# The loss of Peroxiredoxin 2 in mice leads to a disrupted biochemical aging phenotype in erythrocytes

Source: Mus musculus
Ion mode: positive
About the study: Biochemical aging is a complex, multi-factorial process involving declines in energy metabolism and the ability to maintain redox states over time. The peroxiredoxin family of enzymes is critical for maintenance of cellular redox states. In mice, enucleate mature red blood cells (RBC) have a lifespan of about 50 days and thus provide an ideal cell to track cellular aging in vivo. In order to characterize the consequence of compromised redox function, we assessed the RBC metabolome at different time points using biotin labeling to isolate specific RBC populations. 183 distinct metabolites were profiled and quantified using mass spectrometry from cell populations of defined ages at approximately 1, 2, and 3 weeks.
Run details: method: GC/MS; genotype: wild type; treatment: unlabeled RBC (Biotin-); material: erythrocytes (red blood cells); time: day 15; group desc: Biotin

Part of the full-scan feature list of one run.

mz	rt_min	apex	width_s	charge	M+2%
132.0	3.72	1.1e5	2	-	-
67.0	3.72	7.9e4	1	-	-
102.1	3.72	6.6e4	2	-	-
83.4	3.72	6.5e4	1	-	-
101.1	3.72	6.5e4	2	-	-
100.1	3.74	1.8e5	2	-	-
84.1	3.74	7.0e4	2	-	-
96.2	3.74	6.8e4	1	-	-
68.3	3.75	7.2e4	2	-	-
191.3	3.76	1.8e5	2	-	-
66.1	3.76	9.7e4	4	-	-
145.6	3.76	6.2e4	2	-	-
126.2	3.77	1.5e5	1	1	-
70.1	3.77	1.4e5	2	-	-
189.3	3.78	1.2e5	2	-	-
105.0	3.78	1.1e5	2	-	-
120.0	3.78	1.8e5	2	-	-
141.0	3.79	7.7e4	6	-	-
71.3	3.79	8.7e4	2	-	-
194.2	3.80	7.6e4	1	-	-
283.1	3.81	8.0e4	2	-	-
158.1	3.83	1.1e5	1	-	-
265.0	3.83	6.5e4	2	-	-
145.8	3.83	1.1e5	2	-	-
116.1	3.83	9.5e4	2	-	-
280.7	3.83	7.7e4	2	-	-
206.4	3.84	8.7e4	2	-	-
194.1	3.84	6.2e4	1	-	-
117.1	3.85	8.8e4	2	-	-
65.3	3.85	7.0e4	1	-	-
142.1	3.86	7.0e4	1	-	-
156.0	3.86	6.4e4	1	-	-
209.2	3.86	9.2e4	4	-	-
141.1	3.88	7.7e4	3	-	-
206.0	3.88	6.9e4	2	-	-
113.1	3.88	2.9e5	2	-	-
196.5	3.88	7.8e4	2	-	-
181.0	3.88	7.8e4	2	-	-
54.1	3.89	3.3e5	1	-	-
55.1	3.89	3.1e5	1	-	-
